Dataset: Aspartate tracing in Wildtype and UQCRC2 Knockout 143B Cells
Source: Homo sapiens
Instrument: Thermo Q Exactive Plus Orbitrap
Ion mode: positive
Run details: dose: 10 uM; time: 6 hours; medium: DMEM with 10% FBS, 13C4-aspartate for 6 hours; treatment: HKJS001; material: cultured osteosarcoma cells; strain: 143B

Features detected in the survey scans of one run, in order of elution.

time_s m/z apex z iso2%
633 399.250 3.0e4 - -
633 192.175 2.9e4 - -
634 259.957 1.3e5 - -
634 124.041 1.1e5 - -
634 74.095 7.0e4 - -
634 380.857 3.6e4 - -
636 300.983 7.7e4 - -
636 420.331 3.8e4 - -
636 280.983 3.2e4 - -
636 197.117 3.0e4 - -
637 330.072 1.9e5 - -
637 118.123 4.3e4 - -
637 300.891 4.2e4 - -
637 125.060 3.6e4 - -
637 237.185 3.4e4 - -
637 135.117 3.1e4 - -
637 293.907 2.6e4 - -
637 281.247 2.2e4 - -
639 103.956 1.2e5 - -
639 263.087 9.2e4 - -
639 105.954 6.3e4 - -
639 319.923 3.9e4 - -
639 97.040 3.6e4 - -
639 127.075 3.5e4 - -
639 196.118 3.1e4 - -
639 132.081 2.7e4 - -
640 145.985 8.5e4 - -
640 233.914 5.6e4 - -
640 235.913 4.7e4 - -
640 262.906 3.3e4 - -
640 193.159 2.5e4 - -
642 142.948 1.4e5 - -
642 148.076 3.7e4 - -
643 458.383 3.9e4 - -
643 92.058 3.4e4 - -
643 139.086 2.9e4 - -
643 98.060 2.8e4 - -
643 537.166 2.5e4 - -
645 185.111 1.7e5 - -
645 124.041 1.2e5 - -
645 340.080 6.7e4 - -
645 346.046 3.9e4 - -
645 176.093 3.4e4 - -
645 110.097 3.0e4 - -
645 105.045 2.9e4 - -
646 173.156 3.6e4 - -
646 174.149 2.8e4 - -
646 280.263 2.6e4 - -
648 171.143 5.8e4 - -
648 519.178 3.6e4 - -
648 160.116 2.9e4 - -
649 616.168 8.5e4 - -
649 484.116 4.5e4 - -
649 733.104 3.8e4 - -
649 685.202 3.7e4 - -
649 205.154 3.4e4 - -
649 227.154 2.8e4 - -
651 188.176 1.0e5 - -
651 399.144 4.0e4 - -
651 308.279 3.4e4 - -
652 669.078 2.1e5 1 54
652 307.083 1.7e5 2 -
652 238.038 5.7e4 - -
652 651.114 3.9e4 - -
652 204.123 3.8e4 - -
652 178.086 2.9e4 - -
652 185.117 2.7e4 - -
653 212.081 4.0e4 - -
653 89.025 2.8e4 - -
653 82.066 2.8e4 - -
653 316.284 2.8e4 - -
655 277.103 2.0e5 - -
655 259.092 1.4e5 - -
655 283.263 3.2e4 - -
655 206.190 3.2e4 - -
655 364.226 3.2e4 - -
655 269.247 3.1e4 - -
656 216.123 3.7e4 - -
656 420.331 3.5e4 - -
656 173.165 2.7e4 - -
658 200.128 3.0e4 - -
659 332.185 3.9e4 - -
659 162.091 2.9e4 - -
661 245.076 1.7e5 - -
661 124.041 1.0e5 - -
661 181.059 4.3e4 - -
661 125.060 3.0e4 - -
662 263.087 1.5e5 - -
662 506.959 4.2e4 - -
662 244.190 2.8e4 - -
662 195.101 2.6e4 - -
662 153.102 2.3e4 - -
664 484.975 2.2e5 1 -
664 271.053 1.2e5 - -
664 253.085 7.0e4 - -
664 285.069 4.4e4 - -
664 176.093 3.6e4 - -
664 123.117 3.6e4 - -
664 122.006 3.3e4 - -
664 259.021 3.2e4 - -
664 265.216 3.1e4 - -
664 428.036 2.7e4 - -
665 502.001 6.3e4 - -
665 444.031 5.0e4 - -
665 160.097 3.3e4 - -
665 98.060 3.0e4 - -
665 164.930 2.5e4 - -
667 506.942 7.6e4 - -
667 127.123 3.4e4 - -
667 225.138 3.2e4 - -
667 231.061 2.7e4 - -
668 115.131 3.3e4 - -
668 179.106 3.1e4 - -
668 281.247 3.0e4 - -
668 487.985 2.7e4 - -
671 101.108 3.2e4 - -
671 174.149 3.1e4 - -
672 362.985 1.3e5 - -
672 400.969 3.8e4 - -
672 460.949 2.6e4 - -
675 322.992 2.4e5 - -
675 341.003 5.7e4 - -
675 206.190 3.7e4 - -
675 135.117 3.4e4 - -
675 97.040 3.1e4 - -
675 211.133 3.1e4 - -
675 371.339 2.6e4 - -
677 147.984 3.6e4 - -
677 206.055 3.0e4 - -
677 264.195 3.0e4 - -
677 265.216 2.4e4 - -
678 202.997 6.5e4 - -
678 289.980 4.3e4 - -
678 111.081 4.0e4 - -
678 121.966 3.7e4 - -
678 207.138 3.6e4 - -
678 160.116 2.5e4 - -
680 214.180 3.9e4 - -
680 213.148 3.3e4 - -
680 164.115 3.1e4 - -
680 169.122 2.6e4 - -
681 74.095 6.7e4 - -
681 139.086 3.4e4 - -
681 384.966 3.1e4 - -
683 483.991 1.1e5 - -
683 88.073 7.7e4 - -
683 201.112 5.5e4 - -
683 295.226 4.8e4 - -
683 257.153 4.6e4 - -
683 274.216 4.2e4 - -
683 335.278 4.0e4 - -
683 215.016 3.6e4 - -
683 332.185 3.5e4 - -
683 185.117 3.2e4 - -
683 220.169 3.2e4 - -
683 288.253 2.8e4 - -
683 206.117 2.6e4 - -
683 196.133 2.6e4 - -
684 370.252 4.5e4 - -
684 505.960 4.0e4 - -
684 134.060 3.5e4 - -
684 281.247 3.4e4 - -
684 221.117 2.8e4 - -
686 164.136 4.2e4 - -
686 140.070 2.7e4 - -
687 258.110 1.2e5 - -
687 256.030 4.4e4 - -
687 212.081 3.7e4 - -
687 127.112 3.3e4 - -
687 173.074 3.2e4 - -
687 270.242 3.0e4 - -
687 97.040 3.0e4 - -
687 283.190 2.5e4 - -
688 369.249 2.0e5 - -
688 165.102 3.8e4 - -
688 137.025 3.4e4 - -
688 428.036 3.1e4 - -
690 185.128 1.3e5 - -
690 306.093 4.0e4 - -
690 399.250 3.8e4 - -
690 148.076 3.7e4 - -
690 123.051 3.3e4 - -
691 115.087 1.5e5 - -
691 124.041 1.4e5 - -
691 184.133 4.1e4 - -
691 260.997 2.7e4 - -
693 171.101 4.5e4 - -
693 251.185 3.1e4 - -
694 143.081 3.1e4 - -
694 150.055 2.9e4 - -
694 388.253 2.8e4 - -
694 220.169 2.6e4 - -
696 516.425 3.8e4 - -
697 163.123 3.7e4 - -
697 281.247 3.3e4 - -
697 125.060 3.1e4 - -
697 241.216 3.0e4 - -
699 118.123 3.7e4 - -
699 210.112 3.5e4 - -
699 211.169 2.7e4 - -
